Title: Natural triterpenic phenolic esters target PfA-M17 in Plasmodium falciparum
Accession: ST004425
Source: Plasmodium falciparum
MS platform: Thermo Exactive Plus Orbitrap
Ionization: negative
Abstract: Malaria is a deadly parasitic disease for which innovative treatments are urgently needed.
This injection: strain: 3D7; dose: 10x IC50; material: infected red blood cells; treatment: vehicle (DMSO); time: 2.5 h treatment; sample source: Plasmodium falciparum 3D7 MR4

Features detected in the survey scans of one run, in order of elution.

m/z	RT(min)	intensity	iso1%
319.214	19.59	4.9e5	-
497.357	19.59	4.8e5	-
466.363	19.59	4.6e5	-
283.202	19.59	4.3e5	-
291.206	19.59	4.3e5	-
368.206	19.59	4.2e5	-
316.167	19.60	3.0e6	17
594.446	19.60	1.3e6	-
336.217	19.60	1.3e6	-
331.222	19.60	8.4e5	-
464.299	19.60	8.3e5	-
436.304	19.60	6.7e5	-
271.201	19.60	6.7e5	-
537.388	19.60	6.6e5	-
407.266	19.60	5.4e5	-
317.243	19.60	4.2e5	-
377.243	19.60	4.1e5	-
410.289	19.60	4.0e5	-
521.357	19.61	2.4e6	29
593.414	19.61	2.3e6	40
589.419	19.61	2.3e6	36
384.237	19.61	1.7e6	20
563.404	19.61	1.7e6	33
400.232	19.61	1.4e6	-
389.243	19.61	1.4e6	31
403.258	19.61	1.4e6	36
357.190	19.61	1.0e6	-
575.404	19.61	8.8e5	-
276.196	19.61	7.2e5	-
662.472	19.61	5.9e5	-
523.373	19.61	5.7e5	-
567.471	19.61	5.1e5	-
649.440	19.61	4.3e5	-
358.258	19.62	4.2e6	-
577.419	19.62	3.1e6	29
509.357	19.62	2.1e6	34
386.253	19.62	2.0e6	24
581.414	19.62	1.8e6	31
424.305	19.62	1.1e6	-
285.124	19.62	1.1e6	-
343.225	19.62	1.0e6	-
579.399	19.62	1.0e6	-
304.167	19.62	8.6e5	-
364.211	19.62	8.4e5	-
566.423	19.62	6.4e5	-
453.331	19.62	5.7e5	-
440.300	19.62	4.6e5	-
407.247	19.62	4.5e5	-
426.284	19.62	4.5e5	-
422.301	19.62	4.4e5	-
495.378	19.62	4.3e5	-
338.232	19.63	2.1e6	18
355.224	19.63	8.6e5	-
430.298	19.63	8.1e5	-
412.316	19.63	7.2e5	-
680.482	19.63	4.9e5	-
495.342	19.63	4.8e5	-
668.482	19.63	4.8e5	-
304.190	19.63	4.2e5	-
356.279	19.63	4.1e5	-
509.393	19.63	4.1e5	-
626.544	19.64	2.6e6	-
315.264	19.64	2.1e6	17
405.250	19.64	1.4e6	-
666.612	19.64	7.4e5	48
387.248	19.64	5.8e5	-
338.252	19.64	4.0e5	-
511.373	19.65	3.6e6	33
595.503	19.65	3.1e6	35
597.519	19.65	2.1e6	35
276.159	19.65	1.1e6	-
350.279	19.65	9.1e5	-
664.560	19.65	8.8e5	-
373.224	19.65	8.3e5	-
568.430	19.65	8.3e5	-
431.332	19.65	7.0e5	-
539.404	19.65	5.9e5	-
553.456	19.65	4.9e5	-
385.233	19.65	4.9e5	-
408.308	19.65	4.8e5	-
635.534	19.65	3.9e5	-
499.373	19.66	3.1e6	30
611.534	19.66	1.3e6	40
282.215	19.66	1.2e6	-
696.586	19.66	9.8e5	43
680.591	19.66	7.6e5	-
662.581	19.66	7.5e5	-
529.383	19.66	7.1e5	-
640.524	19.66	5.1e5	-
637.532	19.66	4.4e5	-
537.461	19.66	4.0e5	-
406.279	19.66	3.9e5	-
501.389	19.67	2.2e6	31
515.404	19.67	1.7e6	24
432.329	19.67	1.5e6	-
459.342	19.67	1.2e6	-
290.175	19.67	1.1e6	-
540.399	19.67	1.0e6	30
570.482	19.67	9.8e5	37
627.548	19.67	8.4e5	-
584.461	19.67	8.4e5	-
555.471	19.67	8.1e5	-
477.352	19.67	8.1e5	-
497.394	19.67	8.0e5	-
600.457	19.67	7.9e5	-
585.518	19.67	7.5e5	-
389.300	19.67	7.4e5	-
579.471	19.67	7.4e5	-
566.451	19.67	7.3e5	-
489.389	19.67	6.7e5	-
649.550	19.67	6.6e5	-
593.523	19.67	5.9e5	-
540.436	19.67	5.4e5	-
483.340	19.67	5.0e5	-
664.488	19.67	4.8e5	-
544.383	19.67	4.7e5	-
384.201	19.67	4.5e5	-
692.555	19.67	4.4e5	-
309.253	19.67	3.8e5	-
638.545	19.67	3.8e5	-
336.199	19.68	2.4e6	-
530.415	19.68	2.1e6	34
365.243	19.68	2.0e6	23
335.203	19.68	1.2e6	-
403.271	19.68	1.1e6	-
362.281	19.68	1.1e6	-
334.201	19.68	6.2e5	-
573.482	19.68	6.1e5	-
576.508	19.68	5.5e5	-
546.410	19.68	5.4e5	-
528.399	19.68	4.8e5	-
357.246	19.68	4.5e5	-
542.415	19.68	4.5e5	-
527.404	19.68	4.4e5	-
651.325	19.68	4.4e5	-
676.487	19.68	4.3e5	-
473.346	19.68	4.3e5	-
636.565	19.68	4.3e5	-
598.477	19.68	3.8e5	-
531.399	19.68	3.4e6	31
627.529	19.68	3.0e6	39
291.196	19.68	2.0e6	-
357.310	19.68	1.7e6	24
544.431	19.68	1.7e6	32
421.269	19.68	1.4e6	-
640.560	19.68	1.3e6	43
342.263	19.68	1.2e6	-
250.152	19.68	9.2e5	-
481.362	19.68	7.4e5	-
329.206	19.68	7.1e5	-
577.492	19.68	6.1e5	-
485.430	19.68	5.5e5	-
694.570	19.68	5.5e5	-
321.194	19.68	4.8e5	-
642.540	19.68	4.7e5	-
678.576	19.68	4.4e5	-
554.414	19.68	4.4e5	-
499.409	19.68	4.2e5	-
333.217	19.68	4.1e5	-
483.378	19.68	3.8e5	-
373.269	19.69	2.7e6	24
349.225	19.69	2.6e6	-
485.394	19.69	1.1e6	-
336.193	19.69	9.3e5	-
351.222	19.69	7.6e5	-
527.368	19.69	5.1e5	-
356.315	19.69	4.6e5	-
428.319	19.69	3.9e5	-
265.191	19.70	3.5e6	15
285.217	19.70	1.5e6	-
265.180	19.70	8.9e5	-
396.237	19.70	6.4e5	-
514.419	19.70	6.1e5	-
581.524	19.70	4.8e5	-
340.231	19.70	4.4e5	-
328.247	19.71	1.8e6	22
375.248	19.71	1.0e6	-
480.342	19.71	6.3e5	-
346.258	19.71	5.1e5	-
290.188	19.71	5.0e5	-
348.264	19.71	4.3e5	-
371.253	19.72	2.6e6	21
512.404	19.72	2.3e6	32
314.232	19.72	2.3e6	19
608.535	19.72	2.1e6	38
373.233	19.72	1.7e6	20
470.394	19.72	1.5e6	26
389.316	19.72	1.2e6	33
318.170	19.72	9.0e5	-
417.331	19.72	6.4e5	-
267.207	19.72	4.4e5	-
347.209	19.72	3.7e5	-
317.199	19.73	3.2e6	16
401.256	19.73	8.6e5	-
471.378	19.73	7.3e5	-
596.462	19.73	6.4e5	-
345.274	19.73	4.8e5	-
324.253	19.74	6.9e5	-
508.373	19.74	6.6e5	-
564.435	19.75	4.1e6	32
439.352	19.75	2.9e6	28
262.180	19.75	1.6e6	16
365.279	19.75	1.3e6	22
386.272	19.75	8.8e5	-
654.504	19.75	4.3e5	-
592.430	19.75	4.1e5	-
380.290	19.75	3.8e5	-
577.420	19.76	9.3e5	-
282.198	19.76	7.6e5	-
648.493	19.76	6.8e5	-
608.462	19.76	5.1e5	-
651.476	19.76	4.5e5	-
622.477	19.76	4.2e5	-
565.420	19.77	3.9e6	34
388.230	19.77	9.5e5	-
562.420	19.77	5.3e5	-
344.223	19.77	4.8e5	-
295.201	19.78	1.7e6	18
583.430	19.78	1.0e6	29
279.243	19.78	8.2e5	-
652.488	19.78	7.4e5	36
535.409	19.78	5.7e5	-
567.435	19.78	5.5e5	-
563.404	19.78	5.4e5	-
636.493	19.78	5.4e5	-
638.509	19.78	5.3e5	-
387.234	19.78	5.0e5	-
505.363	19.78	4.9e5	-
532.410	19.78	4.1e5	-
361.225	19.78	3.9e5	-
620.460	19.78	3.8e5	-
341.195	19.79	3.0e6	18
345.238	19.79	2.3e6	18
332.185	19.79	2.0e6	24
553.420	19.79	1.1e6	32
451.352	19.79	1.0e6	-
364.248	19.79	7.7e5	-
539.440	19.79	6.3e5	-
484.410	19.79	5.5e5	-
619.467	19.79	5.1e5	-
579.508	19.79	4.3e5	-
355.222	19.79	3.8e5	-
256.227	19.80	4.2e6	17
634.477	19.80	6.3e5	45
426.321	19.80	6.0e5	-
489.368	19.80	5.0e5	-
277.191	19.80	4.8e5	-
591.435	19.80	4.6e5	-
341.251	19.80	3.8e5	-
422.289	19.81	1.9e6	23
661.549	19.81	1.0e6	48
561.388	19.81	8.5e5	32
337.212	19.81	8.5e5	-
292.203	19.81	8.1e5	-
346.201	19.81	7.0e5	-
306.206	19.82	2.8e6	19
306.183	19.82	7.8e5	-
368.290	19.82	5.1e5	-
424.353	19.82	4.6e5	-
306.290	19.82	4.3e5	-
702.503	19.82	4.0e5	-
410.301	19.82	3.9e5	-
308.222	19.83	2.2e6	20
405.250	19.83	2.0e6	18
369.310	19.83	1.9e6	24
453.368	19.83	1.1e6	29
307.201	19.83	5.7e5	-
407.266	19.83	4.9e5	-
605.451	19.83	4.5e5	-
325.201	19.83	1.2e6	-
439.279	19.83	6.2e5	-
295.238	19.84	2.2e6	19
283.190	19.84	1.8e6	19
250.144	19.84	6.2e5	-
331.214	19.84	5.4e5	-
308.199	19.84	4.9e5	-
411.357	19.84	4.7e5	-
320.222	19.85	3.5e6	23
277.143	19.85	3.0e6	16
371.290	19.85	2.3e6	19
388.269	19.85	1.2e6	27
372.229	19.85	1.0e6	-
340.259	19.85	4.4e5	-
480.415	19.85	3.8e5	-
409.342	19.86	4.1e6	27
427.315	19.86	2.5e6	24
379.258	19.86	1.4e6	23
403.271	19.86	9.9e5	-
321.217	19.86	8.2e5	-
392.315	19.86	4.7e5	-
424.305	19.86	4.1e5	-
393.347	19.86	3.8e5	-
578.415	19.87	6.9e5	36
356.279	19.88	1.1e6	22
386.309	19.88	4.0e5	-
378.227	19.89	1.7e6	23
318.206	19.89	1.5e6	25
263.164	19.89	6.1e5	-
293.175	19.89	6.0e5	-
298.220	19.89	4.6e5	-
294.242	19.89	3.9e5	-
302.232	19.90	2.0e6	18
332.222	19.90	2.0e6	21
383.326	19.90	1.4e6	23
348.216	19.90	1.2e6	21
397.341	19.90	4.1e5	-
392.243	19.91	2.6e6	24
252.159	19.91	2.3e6	16
385.225	19.91	4.9e5	-
415.352	19.92	4.6e5	-
484.373	19.93	1.4e6	27
400.316	19.93	5.9e5	-
372.249	19.93	5.0e5	-
319.214	19.94	2.6e6	-
408.274	19.94	2.3e6	24
414.303	19.94	1.7e6	-
370.222	19.94	1.3e6	21
384.257	19.94	1.2e6	-
359.209	19.94	1.1e6	-
373.261	19.94	1.0e6	-
321.211	19.94	7.5e5	-
390.259	19.94	6.4e5	-
460.329	19.94	5.1e5	-
301.212	19.94	4.0e5	-
441.295	19.96	1.7e6	26
399.248	19.97	1.3e6	22
299.269	19.97	6.9e5	-
548.441	19.97	6.4e5	-
402.263	19.97	5.2e5	-
338.305	19.97	3.9e5	-
299.188	19.97	2.4e6	16
359.290	19.97	2.2e6	21
457.399	19.97	1.2e6	-
308.198	19.97	4.6e5	-
366.274	19.97	4.6e5	-
426.296	19.97	4.4e5	-
333.194	19.98	1.8e6	16
527.431	19.98	1.6e6	41
490.363	19.98	1.0e6	31
289.212	19.98	7.9e5	-
524.368	19.98	6.1e5	-
424.269	19.98	5.8e5	-
523.409	19.98	4.8e5	-
546.425	19.98	4.7e5	-
673.524	19.98	4.2e5	-
689.555	19.98	4.2e5	-
409.305	19.99	4.1e6	26
425.337	19.99	2.5e6	28
650.508	19.99	4.9e5	-
669.550	20.00	5.2e5	-
414.248	20.00	4.4e5	-
262.180	20.01	2.9e6	17
635.545	20.01	7.7e5	38
441.368	20.01	7.2e5	-
407.253	20.02	9.1e5	-
387.248	20.02	6.3e5	-
433.269	20.02	5.3e5	-
326.247	20.02	5.2e5	-
437.264	20.02	5.0e5	-
492.378	20.02	4.7e5	-
545.441	20.02	3.9e5	-
313.164	20.03	6.4e5	-
671.566	20.03	6.1e5	-
327.264	20.03	5.8e5	-
562.420	20.03	4.2e5	-
405.232	20.03	4.0e5	-
253.163	20.03	3.9e5	-
379.266	20.03	3.9e5	-
301.204	20.04	2.3e6	19
335.269	20.05	3.2e6	20
336.253	20.05	2.3e6	19
296.222	20.05	2.2e6	-
449.300	20.05	1.9e6	29
304.167	20.05	1.8e6	-
315.227	20.05	1.6e6	20
403.235	20.05	1.4e6	-
333.230	20.05	1.3e6	-
361.248	20.05	1.2e6	-
345.238	20.05	1.1e6	-
389.264	20.05	9.7e5	-
469.435	20.05	9.6e5	30
526.384	20.05	9.3e5	-
493.326	20.05	7.2e5	-
306.164	20.05	6.9e5	-
496.410	20.05	6.2e5	-
351.204	20.05	5.1e5	-
445.351	20.05	4.8e5	-
454.335	20.05	4.6e5	-
498.287	20.05	4.5e5	-
656.556	20.05	3.8e5	-
424.288	20.05	3.8e5	-
357.246	20.05	3.7e5	-
320.198	20.06	2.4e6	-
344.198	20.06	1.5e6	22
322.196	20.06	7.5e5	-
495.306	20.06	3.7e5	-
465.367	20.08	2.0e6	-
331.214	20.08	5.0e5	-
351.300	20.08	4.6e5	-
334.214	20.08	4.0e5	-
